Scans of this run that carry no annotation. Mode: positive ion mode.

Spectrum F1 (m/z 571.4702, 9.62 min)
157.1216/0.046 | 175.1402/0.063 | 200.9544/0.081 | 213.9770/0.063 | 226.9511/0.044 | 337.1040/0.058 | 357.0507/0.043 | 429.0273/0.043 | 436.8407/0.050 | 436.9801/0.043 | 460.8336/0.054 | 482.1091/0.047 | 550.5058/0.064 | 552.5202/0.050 | 559.0477/0.047 | 567.8484/0.046 | 569.2702/0.056 | 571.4692/1.000

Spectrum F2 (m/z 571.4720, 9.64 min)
184.8898/0.161 | 195.9688/0.100 | 198.1237/0.167 | 218.9206/0.144 | 226.9613/0.127 | 235.9695/0.117 | 271.0475/0.117 | 284.2974/0.288 | 298.9851/0.124 | 347.0095/0.107 | 389.8834/0.107 | 534.5390/0.130 | 552.5515/0.124 | 553.5308/0.141 | 568.3511/0.107 | 568.4139/0.177 | 568.5668/0.130 | 571.4698/1.000

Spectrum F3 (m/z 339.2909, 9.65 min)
83.0867/0.028 | 111.0789/0.020 | 137.0617/0.024 | 165.1165/0.025 | 169.0376/0.025 | 170.0406/0.025 | 191.1828/0.023 | 202.0468/0.020 | 207.0547/0.036 | 236.1282/0.025 | 257.1396/0.024 | 265.1722/0.024 | 272.9678/0.031 | 295.2013/0.036 | 337.0318/0.039 | 337.1062/1.000 | 337.1827/0.049 | 339.2926/0.107

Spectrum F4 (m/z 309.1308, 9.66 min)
90.9751/0.308 | 107.9714/0.106 | 123.0303/0.106 | 137.0599/0.123 | 143.0336/0.086 | 169.0505/0.110 | 175.1455/0.086 | 195.8825/0.082 | 195.9753/0.068 | 203.0909/0.127 | 205.0967/0.110 | 237.1125/0.062 | 252.1241/0.089 | 263.9641/0.062 | 270.2470/0.089 | 307.1687/0.137 | 307.1818/0.175 | 309.1322/1.000

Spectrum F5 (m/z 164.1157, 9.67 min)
83.0600/0.049 | 118.0794/0.034 | 123.0582/0.037 | 123.0925/0.049 | 124.0878/1.000 | 125.0709/0.041 | 146.1038/0.060 | 147.0900/0.073 | 148.0908/0.118 | 148.1197/0.050

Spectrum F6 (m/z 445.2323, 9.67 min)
90.9781/0.082 | 107.9647/0.082 | 117.0884/0.092 | 122.0351/0.071 | 139.0786/0.079 | 142.0936/0.077 | 178.0899/0.079 | 213.1631/0.092 | 234.0209/0.079 | 242.8417/0.107 | 263.9561/0.079 | 331.9479/0.179 | 389.1511/0.077 | 399.2409/0.227 | 401.2316/0.074 | 430.1839/0.084 | 443.2243/0.191 | 443.3309/1.000

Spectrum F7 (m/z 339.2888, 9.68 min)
81.0695/0.011 | 97.0998/0.011 | 121.1031/0.010 | 125.0972/0.011 | 126.9752/0.011 | 137.1329/0.016 | 177.0676/0.011 | 203.1268/0.011 | 265.2531/0.011 | 281.1472/0.010 | 295.1932/0.015 | 296.1567/0.011 | 300.1756/0.010 | 337.0500/0.019 | 337.1035/1.000 | 337.1645/0.046 | 337.2158/0.010 | 339.2890/0.119

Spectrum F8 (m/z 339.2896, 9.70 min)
81.0730/0.013 | 95.0805/0.011 | 99.0432/0.011 | 111.1135/0.023 | 115.0763/0.015 | 135.0396/0.010 | 153.1264/0.011 | 169.0423/0.010 | 171.0740/0.012 | 191.0157/0.019 | 211.0887/0.012 | 239.0851/0.012 | 292.1481/0.012 | 319.1499/0.014 | 321.1669/0.019 | 337.1035/1.000 | 337.2043/0.016 | 339.2903/0.150

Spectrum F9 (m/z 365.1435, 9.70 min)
83.0610/0.317 | 90.9756/1.000 | 107.0866/0.231 | 123.0419/0.231 | 124.0882/0.231 | 126.0263/0.240 | 126.0987/0.250 | 155.0967/0.250 | 158.9155/0.231 | 158.9640/0.952 | 163.0824/0.471 | 211.1630/0.240 | 226.9523/0.760 | 227.9516/0.308 | 230.9706/0.365 | 247.0508/0.231 | 293.1427/0.240 | 363.1682/0.779

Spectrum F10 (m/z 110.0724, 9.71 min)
81.0685/0.053 | 106.0147/0.198 | 110.0702/1.000

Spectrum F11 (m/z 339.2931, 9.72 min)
123.1172/0.023 | 153.0443/0.024 | 169.0330/0.049 | 182.0881/0.035 | 191.0313/0.025 | 195.9282/0.028 | 203.0327/0.021 | 225.1128/0.021 | 227.0268/0.023 | 248.2404/0.032 | 263.1600/0.028 | 277.1047/0.024 | 283.1488/0.034 | 301.0216/0.032 | 336.9883/0.021 | 337.1066/1.000 | 337.1590/0.029 | 339.2908/0.078

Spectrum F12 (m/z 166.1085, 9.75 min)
81.0429/0.029 | 83.0610/0.040 | 84.0424/0.035 | 84.0630/0.021 | 85.0365/0.016 | 107.0124/0.037 | 107.0608/0.086 | 108.0784/0.023 | 109.0940/0.014 | 124.0867/1.000 | 125.0871/0.063 | 135.0909/0.026 | 148.0845/0.048 | 149.0698/0.031 | 149.0892/0.016 | 150.0654/0.016 | 151.0114/0.022

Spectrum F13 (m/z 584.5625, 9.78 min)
83.0482/0.250 | 95.0900/0.257 | 218.9173/0.276 | 263.9585/0.454 | 266.2815/0.270 | 280.3070/0.500 | 298.3111/0.243 | 300.9565/0.296 | 311.1422/0.257 | 317.8815/0.395 | 331.9411/0.355 | 494.8921/0.540 | 548.5466/0.250 | 567.5712/0.447 | 581.4680/0.368 | 582.3733/1.000 | 582.8701/0.776 | 584.5541/0.638

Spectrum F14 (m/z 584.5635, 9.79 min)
82.0740/0.119 | 195.9663/0.151 | 226.9560/0.273 | 267.1220/0.129 | 280.2963/0.331 | 283.2528/0.116 | 298.3073/0.164 | 331.9398/0.254 | 340.3231/0.129 | 342.2762/0.132 | 548.5427/0.222 | 566.5536/0.354 | 567.5435/0.174 | 568.5594/0.122 | 581.2838/0.167 | 582.3666/0.572 | 582.8735/0.389 | 584.5568/1.000

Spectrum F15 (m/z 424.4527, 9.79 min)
91.1201/0.028 | 127.1504/0.043 | 135.0042/0.028 | 162.9991/0.079 | 200.2039/0.045 | 237.0975/0.028 | 242.8557/0.033 | 257.0076/0.029 | 275.0162/0.037 | 280.1320/0.044 | 286.9839/0.031 | 306.1616/0.037 | 325.1389/0.031 | 367.2047/0.039 | 381.3129/0.034 | 422.2245/0.040 | 422.3352/0.028 | 424.4510/1.000

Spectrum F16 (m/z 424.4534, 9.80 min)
89.0606/0.020 | 90.9755/0.070 | 101.0736/0.021 | 120.9794/0.023 | 174.0188/0.020 | 184.2112/0.021 | 195.1318/0.032 | 200.2067/0.057 | 226.9491/0.039 | 227.9540/0.034 | 254.0874/0.024 | 267.7676/0.023 | 309.9794/0.023 | 359.1711/0.023 | 363.1832/0.025 | 422.2340/0.037 | 422.4423/0.054 | 424.4526/1.000

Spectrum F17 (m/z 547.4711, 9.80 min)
87.0430/0.215 | 107.9730/0.114 | 172.9546/0.122 | 177.0082/0.134 | 226.9506/0.114 | 261.1724/0.130 | 274.8835/0.118 | 285.9406/0.122 | 297.1399/0.114 | 298.3507/0.366 | 303.9509/0.130 | 321.1751/0.171 | 431.8714/0.114 | 518.2173/0.130 | 545.3205/0.142 | 545.3627/0.411 | 545.3994/0.301 | 547.4680/1.000

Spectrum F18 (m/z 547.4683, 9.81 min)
89.0581/0.035 | 124.0860/0.085 | 195.9774/0.045 | 208.0890/0.044 | 223.0932/0.038 | 226.9435/0.059 | 265.2443/0.037 | 331.9519/0.045 | 391.1949/0.053 | 396.9694/0.041 | 431.8701/0.048 | 481.2058/0.037 | 489.3358/0.047 | 529.5185/0.039 | 545.2845/0.044 | 545.3492/0.090 | 545.4031/0.089 | 547.4695/1.000

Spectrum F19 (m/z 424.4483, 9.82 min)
82.9453/0.065 | 90.9741/0.124 | 123.0204/0.071 | 137.0672/0.091 | 179.0425/0.053 | 193.1127/0.061 | 207.0984/0.061 | 209.8737/0.085 | 226.9533/0.073 | 258.8966/0.061 | 288.9370/0.055 | 292.1544/0.065 | 298.9706/0.061 | 302.0129/0.077 | 359.0340/0.069 | 362.2684/0.065 | 422.2183/0.057 | 424.4497/1.000

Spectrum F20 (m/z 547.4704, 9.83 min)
81.0692/0.158 | 125.9817/0.113 | 135.1167/0.100 | 200.9511/0.097 | 207.2130/0.103 | 209.0728/0.106 | 216.9333/0.097 | 231.1197/0.090 | 281.9162/0.126 | 298.3539/0.116 | 433.9928/0.090 | 447.2314/0.097 | 529.5382/0.097 | 533.4879/0.100 | 545.3077/0.123 | 545.3666/0.174 | 545.4215/0.090 | 547.4698/1.000

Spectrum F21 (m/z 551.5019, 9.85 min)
81.0693/0.744 | 83.0910/0.271 | 95.0837/1.000 | 121.1020/0.496 | 135.1205/0.356 | 137.1351/0.302 | 149.1254/0.271 | 179.1768/0.310 | 233.2252/0.566 | 250.8295/0.302 | 298.3500/0.791 | 383.0387/0.271 | 515.4902/0.271 | 516.4794/0.364 | 533.4870/0.690 | 548.4702/0.388 | 549.3311/0.349 | 551.4947/0.434

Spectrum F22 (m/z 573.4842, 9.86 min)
123.1173/0.023 | 127.0717/0.026 | 140.0285/0.023 | 151.0991/0.024 | 162.9999/0.025 | 195.1018/0.031 | 226.9433/0.069 | 233.0230/0.032 | 253.1407/0.025 | 263.9683/0.028 | 271.1124/0.036 | 283.1490/0.023 | 295.8903/0.023 | 399.2491/0.029 | 527.3649/0.023 | 570.5554/0.026 | 571.3940/0.051 | 573.4846/1.000

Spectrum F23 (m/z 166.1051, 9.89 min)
83.0602/0.018 | 84.0423/0.038 | 107.0613/0.020 | 123.0935/0.062 | 124.0874/1.000 | 125.0435/0.016 | 125.0757/0.076 | 126.0691/0.026 | 127.0869/0.014 | 137.1044/0.012 | 138.0936/0.015 | 139.0961/0.017 | 147.0924/0.015 | 148.0874/0.050 | 150.1118/0.015 | 151.0157/0.020

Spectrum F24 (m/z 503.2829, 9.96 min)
101.0689/0.085 | 109.1008/0.072 | 125.0170/0.067 | 162.9967/0.075 | 165.0527/0.080 | 184.8792/0.093 | 226.9514/0.080 | 233.9448/0.083 | 353.1872/0.075 | 357.1909/0.075 | 366.9576/0.067 | 368.9892/0.091 | 457.2848/0.165 | 501.2565/0.093 | 501.2870/0.072 | 501.3253/0.144 | 501.3807/0.083 | 503.2850/1.000

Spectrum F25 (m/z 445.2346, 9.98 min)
137.0553/0.055 | 193.1218/0.062 | 195.1026/0.062 | 195.9712/0.180 | 226.9538/0.265 | 237.1144/0.055 | 239.0885/0.082 | 276.0266/0.059 | 295.9038/0.059 | 327.1725/0.082 | 375.2208/0.066 | 389.1498/0.057 | 399.2424/0.176 | 399.9336/0.057 | 400.2420/0.123 | 442.0861/0.057 | 443.2338/0.110 | 443.3355/1.000

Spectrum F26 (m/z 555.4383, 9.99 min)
87.0435/0.158 | 158.9632/0.181 | 239.1343/0.096 | 295.1642/0.140 | 299.1887/0.119 | 300.0099/0.086 | 300.9609/0.083 | 301.2091/0.130 | 320.2158/0.083 | 327.2263/0.264 | 426.9886/0.114 | 427.1971/0.096 | 552.6302/0.096 | 553.3047/0.205 | 553.3524/0.759 | 553.8246/0.109 | 553.8486/0.140 | 555.4325/1.000

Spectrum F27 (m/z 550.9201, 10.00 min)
87.0457/0.754 | 158.9639/1.000 | 168.0397/0.400 | 227.9436/0.431 | 233.0259/0.631 | 233.2216/0.538 | 273.1801/0.569 | 278.3287/0.477 | 284.7098/0.523 | 296.3305/0.600 | 297.3291/0.600 | 298.3488/0.861 | 300.3528/0.400 | 319.1250/0.400 | 327.2515/0.554 | 371.1183/0.477 | 418.9364/0.446 | 422.9878/0.385

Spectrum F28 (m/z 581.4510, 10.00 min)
81.0308/0.074 | 87.0441/0.093 | 173.9891/0.050 | 200.1198/0.054 | 225.9295/0.065 | 229.1447/0.054 | 263.9606/0.054 | 299.1929/0.230 | 300.2048/0.054 | 327.2237/0.167 | 328.2252/0.113 | 331.9393/0.073 | 399.9316/0.111 | 448.8942/0.052 | 467.9294/0.078 | 528.4138/0.052 | 578.4535/0.057 | 581.4528/1.000

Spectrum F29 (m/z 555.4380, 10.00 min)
87.0419/0.077 | 113.0561/0.071 | 181.0532/0.080 | 203.1255/0.122 | 226.9549/0.080 | 235.1332/0.071 | 273.1766/0.226 | 282.9780/0.100 | 299.1935/0.263 | 301.2130/0.080 | 302.2082/0.082 | 327.2256/0.288 | 328.2360/0.111 | 530.3549/0.080 | 553.2922/0.077 | 553.3401/0.230 | 553.8396/0.155 | 555.4354/1.000

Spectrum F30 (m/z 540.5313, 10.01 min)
133.0854/0.273 | 137.1029/0.200 | 158.9703/0.224 | 162.0629/0.218 | 200.9560/0.279 | 226.9534/0.333 | 250.1861/0.212 | 282.2826/0.279 | 283.2691/0.291 | 284.2989/0.406 | 303.3084/0.194 | 522.5261/1.000 | 523.5289/0.224 | 524.5398/0.309 | 537.2972/0.200 | 538.3473/0.249 | 538.5456/0.333 | 538.8582/0.255

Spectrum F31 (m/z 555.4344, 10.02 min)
133.0771/0.050 | 139.1399/0.043 | 152.0101/0.048 | 206.9962/0.033 | 212.9558/0.035 | 267.0013/0.046 | 273.1799/0.089 | 299.1946/0.271 | 300.1976/0.088 | 301.2031/0.143 | 302.2253/0.040 | 318.0549/0.039 | 327.2304/0.261 | 328.2272/0.076 | 553.3500/0.150 | 553.4098/0.045 | 553.8424/0.115 | 555.4344/1.000

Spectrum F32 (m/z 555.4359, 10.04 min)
87.0472/0.121 | 211.1067/0.077 | 226.9497/0.095 | 261.1731/0.091 | 265.2538/0.160 | 273.1808/0.091 | 299.1950/0.243 | 300.1934/0.081 | 301.2136/0.089 | 327.2308/0.253 | 328.2306/0.128 | 349.2094/0.109 | 496.1884/0.075 | 552.6440/0.148 | 553.3060/0.103 | 553.3384/0.219 | 553.8511/0.204 | 555.4376/1.000

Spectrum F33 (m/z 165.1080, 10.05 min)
82.0542/0.043 | 83.0612/0.035 | 84.0459/0.040 | 85.0401/0.043 | 107.0620/0.096 | 122.0687/0.035 | 124.0345/0.050 | 124.0865/1.000 | 125.0802/0.071 | 136.0944/0.096 | 142.0646/0.042 | 148.0900/0.086 | 149.1092/0.035

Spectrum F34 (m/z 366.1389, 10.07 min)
87.9738/0.255 | 104.0123/0.235 | 106.9705/0.275 | 138.0568/0.306 | 158.9696/0.245 | 162.9916/0.306 | 171.0106/0.245 | 177.0884/0.245 | 184.8898/0.255 | 212.1202/0.245 | 226.1174/0.255 | 228.9522/0.275 | 233.0197/0.245 | 249.1169/0.286 | 297.0846/0.255 | 328.2114/0.296 | 346.8123/0.337 | 366.1416/1.000

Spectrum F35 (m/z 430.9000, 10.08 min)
87.9793/0.076 | 90.9769/0.249 | 158.9652/0.292 | 206.0902/0.076 | 211.0450/0.094 | 226.9103/0.070 | 226.9538/1.000 | 242.1259/0.079 | 252.8342/0.111 | 294.9442/0.108 | 295.8934/0.149 | 365.1412/0.070 | 371.1425/0.082 | 373.1681/0.067 | 428.2335/0.161 | 428.3123/0.158 | 429.2815/0.553 | 429.3242/0.263

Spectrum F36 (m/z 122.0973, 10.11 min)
82.0648/0.169 | 122.0964/1.000

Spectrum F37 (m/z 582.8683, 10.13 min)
87.9761/0.259 | 109.1016/0.348 | 165.2016/0.237 | 200.1198/0.245 | 235.1284/0.304 | 235.9625/0.444 | 263.9524/0.778 | 264.2376/0.304 | 317.8583/0.267 | 325.2106/0.259 | 327.2291/0.615 | 328.2284/0.304 | 399.9275/0.274 | 455.8625/0.267 | 467.9237/0.304 | 535.9184/0.282 | 581.3084/0.259 | 582.8661/1.000

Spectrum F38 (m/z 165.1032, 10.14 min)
83.0580/0.091 | 84.0457/0.071 | 84.0801/0.041 | 85.0491/0.031 | 107.0640/0.122 | 123.0930/0.024 | 124.0865/1.000 | 125.0718/0.121 | 126.0529/0.058 | 134.0596/0.049 | 138.0892/0.029 | 138.1105/0.038 | 147.0939/0.052 | 148.0856/0.112 | 149.0707/0.024

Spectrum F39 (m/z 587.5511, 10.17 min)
163.0766/0.039 | 165.0354/0.044 | 191.0679/0.034 | 192.0425/0.039 | 216.8979/0.039 | 226.0588/0.034 | 238.1116/0.039 | 366.1413/0.034 | 437.0116/0.052 | 494.9080/0.063 | 500.9784/0.034 | 550.3723/0.039 | 553.3703/0.039 | 555.6404/0.035 | 584.5045/0.139 | 585.2589/0.034 | 585.4893/1.000 | 587.5497/0.705

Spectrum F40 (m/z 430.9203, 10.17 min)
90.9775/0.552 | 158.9637/0.253 | 159.9686/0.094 | 216.9234/0.097 | 221.1506/0.156 | 226.9512/1.000 | 249.1506/0.080 | 272.1728/0.087 | 275.1278/0.090 | 316.9670/0.115 | 363.0273/0.132 | 368.2119/0.090 | 428.2473/0.128 | 428.3091/0.156 | 428.3489/0.146 | 428.9821/0.111 | 429.2202/0.087 | 429.2797/0.840

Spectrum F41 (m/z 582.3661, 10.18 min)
95.0858/0.177 | 101.0718/0.117 | 105.0004/0.114 | 155.0930/0.117 | 195.9698/0.204 | 229.1445/0.204 | 263.9583/0.194 | 281.2911/0.120 | 301.2105/0.187 | 304.9531/0.127 | 325.2163/0.428 | 326.2139/0.114 | 331.9361/0.130 | 399.9305/0.294 | 467.9156/0.174 | 579.2949/0.124 | 580.3512/0.124 | 582.3665/1.000

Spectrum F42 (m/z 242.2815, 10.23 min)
85.0998/0.133 | 90.9747/0.035 | 150.1029/0.044 | 152.9646/0.034 | 168.0624/0.034 | 185.0756/0.049 | 188.0949/0.034 | 195.9733/0.057 | 199.1459/0.039 | 242.2826/1.000

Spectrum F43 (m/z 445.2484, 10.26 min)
87.9751/0.150 | 107.9669/0.205 | 179.1087/0.120 | 195.9709/0.385 | 226.9472/0.240 | 253.1088/0.150 | 265.1692/0.140 | 277.1456/0.125 | 300.0130/0.120 | 301.1758/0.150 | 331.9431/0.440 | 353.2372/0.145 | 359.2890/0.140 | 389.1575/0.175 | 399.2336/0.320 | 429.2104/0.135 | 443.2326/0.390 | 443.3309/1.000

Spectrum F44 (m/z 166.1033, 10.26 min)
83.0609/0.075 | 84.0445/0.031 | 123.0930/0.041 | 124.0498/0.041 | 124.0863/1.000 | 125.0860/0.137 | 148.0877/0.028 | 149.0770/0.041 | 149.0952/0.019 | 150.0689/0.018

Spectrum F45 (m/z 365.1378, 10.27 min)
90.9779/0.206 | 93.0725/0.040 | 134.0810/0.074 | 152.9635/0.034 | 158.9651/0.342 | 191.0715/0.039 | 214.1603/0.037 | 223.0977/0.044 | 226.9545/0.269 | 228.1127/0.050 | 235.1346/0.044 | 294.9516/0.082 | 295.1445/0.034 | 309.1293/0.054 | 319.1157/0.042 | 363.1649/0.059 | 363.2213/0.082 | 365.1376/1.000

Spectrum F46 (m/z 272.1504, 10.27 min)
125.0883/0.040 | 134.9978/0.082 | 148.0870/0.143 | 149.0728/0.051 | 189.1346/0.055 | 197.0806/0.057 | 206.0260/0.057 | 215.0794/0.053 | 216.1465/0.036 | 227.0874/0.074 | 230.1116/0.044 | 230.1391/0.253 | 231.1330/0.146 | 249.9940/0.049 | 253.1421/0.055 | 254.2487/0.042 | 270.2777/0.245 | 272.1513/1.000

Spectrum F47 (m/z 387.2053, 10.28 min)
87.9751/0.192 | 95.0860/0.200 | 100.1143/0.192 | 147.0136/0.216 | 151.0163/0.376 | 169.0256/0.296 | 195.9753/0.232 | 206.9848/0.192 | 213.1198/0.216 | 216.9184/0.328 | 218.9181/0.208 | 320.9720/0.232 | 321.1793/0.224 | 341.2063/0.328 | 342.0146/0.280 | 385.2066/0.272 | 385.2570/1.000 | 385.3045/0.576

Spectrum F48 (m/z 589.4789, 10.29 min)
127.0397/0.135 | 170.0292/0.082 | 213.9795/0.059 | 226.9451/0.061 | 235.9644/0.129 | 268.9565/0.059 | 275.2081/0.061 | 295.8980/0.074 | 368.9513/0.082 | 494.8773/0.097 | 547.0444/0.070 | 565.4083/0.061 | 586.4556/0.068 | 586.6511/0.063 | 587.2612/0.074 | 587.4061/0.074 | 587.5436/1.000 | 589.4769/0.173

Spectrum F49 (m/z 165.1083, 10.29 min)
83.0609/0.029 | 84.0426/0.047 | 95.0607/0.024 | 107.0092/0.021 | 107.0616/0.023 | 121.0224/0.026 | 123.0916/0.024 | 124.0868/1.000 | 125.0752/0.135 | 125.1016/0.032 | 126.0736/0.022 | 136.8828/0.024 | 137.0484/0.023 | 138.9917/0.018 | 148.0866/0.055 | 149.0645/0.020 | 165.1054/0.208

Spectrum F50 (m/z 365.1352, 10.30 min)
90.9762/0.236 | 137.0540/0.056 | 147.0157/0.071 | 158.9624/0.139 | 161.0177/0.044 | 162.9969/0.039 | 181.0632/0.035 | 199.0768/0.040 | 212.1064/0.033 | 226.9529/0.100 | 262.1210/0.048 | 305.1655/0.034 | 307.1515/0.052 | 329.9409/0.047 | 335.1875/0.042 | 363.1983/0.052 | 363.2916/0.054 | 365.1367/1.000

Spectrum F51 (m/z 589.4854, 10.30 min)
144.1284/0.045 | 149.0548/0.060 | 197.1125/0.052 | 235.9630/0.124 | 252.1637/0.050 | 307.1074/0.054 | 331.9471/0.064 | 386.1806/0.058 | 389.2537/0.050 | 475.1960/0.048 | 529.2195/0.050 | 541.2547/0.070 | 586.5052/0.060 | 586.5432/0.056 | 587.3694/0.078 | 587.4139/0.114 | 587.5472/1.000 | 589.4812/0.622

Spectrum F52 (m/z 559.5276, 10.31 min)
132.9856/0.424 | 138.0682/0.394 | 158.9632/0.621 | 258.1455/0.500 | 261.1657/0.394 | 263.9608/0.454 | 264.9549/0.454 | 329.2678/0.575 | 399.2376/0.409 | 457.2774/0.560 | 490.2756/0.409 | 515.3148/0.454 | 536.8636/0.424 | 556.3934/0.485 | 556.4587/1.000 | 557.3622/0.636 | 557.4050/0.924 | 557.4863/0.409

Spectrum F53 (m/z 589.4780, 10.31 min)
81.0704/0.034 | 128.0871/0.035 | 157.1264/0.038 | 226.9499/0.059 | 253.1397/0.050 | 293.9280/0.034 | 312.2570/0.039 | 339.1403/0.037 | 371.2620/0.048 | 401.0678/0.038 | 419.0018/0.061 | 422.9633/0.043 | 487.4170/0.037 | 494.8940/0.046 | 564.5613/0.041 | 587.2968/0.046 | 587.5507/0.811 | 589.4802/1.000

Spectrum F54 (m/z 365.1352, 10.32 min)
90.9759/0.332 | 123.0431/0.063 | 149.0169/0.057 | 158.9623/0.126 | 162.9957/0.053 | 165.0749/0.051 | 184.8971/0.061 | 209.0851/0.053 | 210.0860/0.051 | 226.9360/0.063 | 226.9527/0.086 | 228.9134/0.048 | 305.2088/0.069 | 307.2263/0.048 | 340.9790/0.050 | 363.0442/0.065 | 363.1928/0.082 | 365.1367/1.000

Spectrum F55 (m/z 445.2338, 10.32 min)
179.0661/0.036 | 188.0744/0.044 | 191.0979/0.046 | 194.0859/0.034 | 195.9673/0.032 | 263.9745/0.045 | 300.9807/0.037 | 302.0082/0.054 | 315.1141/0.037 | 331.9427/0.034 | 368.2550/0.038 | 399.2409/0.054 | 400.2303/0.034 | 411.0586/0.036 | 443.2324/0.081 | 443.2868/0.110 | 443.3341/0.363 | 445.2375/1.000

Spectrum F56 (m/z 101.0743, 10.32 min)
83.0880/0.063 | 99.0774/0.034 | 101.0712/1.000

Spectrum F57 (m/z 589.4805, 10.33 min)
157.1278/0.074 | 170.0264/0.062 | 181.0865/0.089 | 186.1042/0.108 | 243.1354/0.079 | 264.1377/0.071 | 310.2839/0.059 | 333.1624/0.064 | 350.0439/0.067 | 371.2195/0.062 | 508.9726/0.086 | 519.2614/0.121 | 522.0759/0.071 | 553.7251/0.084 | 587.3389/0.103 | 587.4058/0.111 | 587.5496/1.000 | 589.4730/0.663

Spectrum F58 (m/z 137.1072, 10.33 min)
121.0716/0.056 | 137.1079/1.000

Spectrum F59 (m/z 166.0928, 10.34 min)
81.0431/0.038 | 83.0616/0.021 | 84.0452/0.078 | 98.0776/0.016 | 107.0610/0.050 | 123.0886/0.022 | 124.0876/1.000 | 125.0743/0.090 | 147.0905/0.018 | 148.0885/0.061

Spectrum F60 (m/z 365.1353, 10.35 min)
90.9742/0.105 | 158.9648/0.096 | 161.0241/0.034 | 170.0337/0.036 | 181.0811/0.050 | 207.0948/0.052 | 221.1148/0.040 | 226.9228/0.039 | 226.9490/0.076 | 228.9619/0.040 | 232.0844/0.052 | 237.1141/0.036 | 250.0965/0.034 | 292.1355/0.036 | 322.9895/0.061 | 327.3487/0.037 | 363.2039/0.036 | 365.1353/1.000

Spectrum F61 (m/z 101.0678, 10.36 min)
83.0864/0.105 | 101.0712/1.000

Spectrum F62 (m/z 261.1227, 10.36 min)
90.9760/1.000 | 122.0678/0.555 | 126.0246/0.370 | 148.0077/0.944 | 189.0934/0.463 | 205.1214/0.315 | 244.0876/0.315 | 245.1537/0.296 | 259.1175/0.389

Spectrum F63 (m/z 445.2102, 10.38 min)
87.9780/0.322 | 101.0697/0.122 | 147.0173/0.144 | 172.0056/0.144 | 179.1098/0.155 | 197.1024/0.144 | 226.9453/0.211 | 243.1206/0.161 | 297.1396/0.161 | 313.1558/0.239 | 326.1696/0.183 | 330.9885/0.255 | 331.0479/0.133 | 331.9450/0.133 | 343.1783/0.167 | 443.2170/0.611 | 443.2975/0.822 | 443.3346/1.000

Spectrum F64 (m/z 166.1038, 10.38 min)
81.0399/0.038 | 84.0127/0.031 | 84.0456/0.045 | 121.0690/0.017 | 123.0920/0.016 | 124.0870/1.000 | 125.0712/0.082 | 125.0883/0.070 | 148.0711/0.024 | 148.0930/0.020 | 149.0737/0.026 | 150.0354/0.019

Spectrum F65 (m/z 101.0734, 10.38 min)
83.0861/0.040 | 101.0711/1.000

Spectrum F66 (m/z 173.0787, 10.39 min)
130.0617/0.188 | 132.0806/0.072 | 146.0789/0.055 | 157.0793/0.058 | 173.0797/1.000

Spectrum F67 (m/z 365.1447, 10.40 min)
85.1034/0.321 | 92.9846/0.333 | 97.0579/0.308 | 146.0971/0.295 | 158.9572/0.385 | 193.0701/0.333 | 226.8843/0.308 | 226.9480/0.821 | 237.1081/0.321 | 257.1366/0.244 | 277.1588/0.346 | 289.1270/0.256 | 293.1371/0.487 | 319.2307/0.308 | 345.2109/0.256 | 363.1752/0.885 | 363.2122/1.000 | 363.2612/0.308

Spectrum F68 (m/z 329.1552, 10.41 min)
83.0621/0.058 | 90.9748/0.070 | 124.0861/0.150 | 148.0150/0.047 | 149.0569/0.040 | 151.0731/0.047 | 152.9673/0.045 | 159.9599/0.040 | 172.0506/0.047 | 177.0995/0.037 | 197.0771/0.107 | 207.1253/0.075 | 256.1068/0.048 | 272.1530/0.047 | 283.1509/0.057 | 326.0200/0.043 | 327.2302/0.040 | 329.1550/1.000

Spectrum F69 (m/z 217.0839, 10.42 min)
80.9474/1.000 | 90.9628/0.230 | 149.0916/0.280 | 173.0522/0.210 | 176.1294/0.320 | 199.0965/0.180 | 200.0945/0.200 | 201.1127/0.240 | 202.1619/0.350

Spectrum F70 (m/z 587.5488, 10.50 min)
168.9708/0.065 | 184.8824/0.050 | 193.0848/0.052 | 195.9707/0.117 | 213.9832/0.061 | 233.0200/0.074 | 268.9584/0.063 | 284.2834/0.056 | 369.9490/0.052 | 448.7387/0.052 | 450.9969/0.068 | 494.9088/0.088 | 521.1548/0.054 | 551.0252/0.052 | 584.4065/0.086 | 585.2703/0.065 | 585.5342/0.075 | 587.5486/1.000

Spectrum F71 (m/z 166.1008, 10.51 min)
81.0268/0.026 | 81.0428/0.024 | 84.0467/0.047 | 84.0803/0.019 | 108.0478/0.026 | 109.0780/0.024 | 122.0870/0.014 | 123.0788/0.037 | 124.0595/0.014 | 124.0878/1.000 | 125.0844/0.094 | 132.0550/0.024 | 136.1022/0.023 | 147.0960/0.018 | 148.0875/0.071 | 149.0816/0.037 | 158.0922/0.022

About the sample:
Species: Homo sapiens
Instrument: impact
This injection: method: C18 reverse phase, ESI positive, Maxis Impact HD; time: day 0; material: feces; extract: ethanol-water (9:1); clinical group: healthy
Title: Malawi Legume Study
Repository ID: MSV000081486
